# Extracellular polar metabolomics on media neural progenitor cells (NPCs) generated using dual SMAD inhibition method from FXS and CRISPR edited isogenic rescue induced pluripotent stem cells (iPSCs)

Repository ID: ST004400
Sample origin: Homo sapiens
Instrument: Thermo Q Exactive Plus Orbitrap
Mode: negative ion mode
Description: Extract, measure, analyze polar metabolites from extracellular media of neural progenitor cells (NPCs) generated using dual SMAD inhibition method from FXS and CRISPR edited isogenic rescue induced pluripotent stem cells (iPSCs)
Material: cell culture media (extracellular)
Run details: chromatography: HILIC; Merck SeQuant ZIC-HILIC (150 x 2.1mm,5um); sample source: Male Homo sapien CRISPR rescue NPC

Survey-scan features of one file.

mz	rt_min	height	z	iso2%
242.104	7.41	1.4e5	-	-
130.956	7.41	1.3e5	-	-
374.869	7.41	9.3e4	1	105
165.066	7.41	9.1e4	-	-
218.104	7.41	8.9e4	-	-
268.096	7.41	7.0e4	-	-
220.786	7.41	6.6e4	-	-
253.121	7.41	6.5e4	-	-
124.050	7.43	7.4e5	-	-
110.035	7.43	7.4e5	-	-
82.040	7.43	6.8e5	-	-
172.062	7.43	6.3e5	-	-
189.077	7.43	6.2e5	-	-
174.838	7.43	5.6e5	-	-
125.034	7.43	5.6e5	-	-
162.066	7.43	5.6e5	-	-
198.078	7.43	4.9e5	-	-
95.024	7.43	4.7e5	-	-
187.062	7.43	4.7e5	-	-
202.073	7.43	4.6e5	-	-
177.077	7.43	4.5e5	-	-
146.035	7.43	4.3e5	-	-
172.841	7.43	4.2e5	-	-
146.071	7.43	4.2e5	-	-
173.046	7.43	4.0e5	-	-
144.056	7.43	3.9e5	-	-
119.024	7.43	3.8e5	-	-
214.073	7.43	3.7e5	-	-
133.040	7.43	3.4e5	-	-
184.062	7.43	3.3e5	-	-
166.061	7.43	3.1e5	-	-
123.019	7.43	3.1e5	-	-
158.046	7.43	3.1e5	-	-
228.089	7.43	3.0e5	-	-
210.078	7.43	3.0e5	-	-
201.077	7.43	2.8e5	-	-
190.073	7.43	2.8e5	-	-
225.089	7.43	2.8e5	-	-
183.067	7.43	2.7e5	-	-
148.062	7.43	2.6e5	-	-
